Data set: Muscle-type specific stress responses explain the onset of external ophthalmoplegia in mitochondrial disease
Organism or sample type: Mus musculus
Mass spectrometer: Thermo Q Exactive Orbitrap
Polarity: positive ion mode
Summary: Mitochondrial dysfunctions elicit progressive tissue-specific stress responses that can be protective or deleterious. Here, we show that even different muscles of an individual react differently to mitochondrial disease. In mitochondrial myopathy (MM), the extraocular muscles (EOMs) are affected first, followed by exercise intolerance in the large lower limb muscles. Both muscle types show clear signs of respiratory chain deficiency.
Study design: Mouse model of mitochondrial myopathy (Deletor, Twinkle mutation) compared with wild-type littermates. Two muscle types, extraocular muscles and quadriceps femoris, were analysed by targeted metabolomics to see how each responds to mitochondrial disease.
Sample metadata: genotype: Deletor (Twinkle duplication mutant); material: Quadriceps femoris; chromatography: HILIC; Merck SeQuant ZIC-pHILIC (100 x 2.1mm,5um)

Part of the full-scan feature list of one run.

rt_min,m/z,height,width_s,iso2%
2.29,276.253,4.7e5,12,-
2.29,151.112,4.6e5,16,-
2.29,228.160,4.6e5,19,-
2.29,339.142,4.1e5,9,-
2.29,265.165,3.5e5,6,-
2.29,138.066,3.4e5,44,-
2.29,533.326,2.7e5,7,-
2.31,210.170,1.8e6,8,-
2.31,208.134,1.3e6,10,-
2.31,149.117,1.2e6,9,-
2.31,327.202,1.2e6,9,-
2.31,268.176,1.1e6,10,-
2.31,232.155,8.9e5,19,-
2.31,322.186,8.6e5,9,-
2.31,239.089,7.3e5,17,-
2.31,327.142,7.0e5,13,-
2.31,223.144,6.0e5,13,-
2.31,261.226,3.5e5,7,-
2.31,273.132,3.0e5,20,-
2.33,69.045,2.0e6,9,-
2.33,206.175,1.8e6,12,-
2.33,446.260,1.7e6,9,-
2.33,155.107,1.4e6,15,-
2.33,196.097,1.3e6,15,-
2.33,212.165,1.3e6,10,-
2.33,146.118,1.2e6,9,-
2.33,150.092,1.1e6,12,-
2.33,230.175,1.1e6,24,-
2.33,223.154,1.1e6,8,-
2.33,180.139,1.0e6,13,-
2.33,73.065,9.4e5,10,-
2.33,109.101,9.3e5,9,-
2.33,292.212,9.1e5,9,-
2.33,117.091,7.4e5,13,-
2.33,224.149,7.4e5,8,-
2.33,275.187,7.2e5,13,-
2.33,190.123,6.2e5,15,-
2.33,59.049,6.0e5,22,-
2.33,236.128,5.3e5,15,-
2.33,260.259,5.2e5,19,-
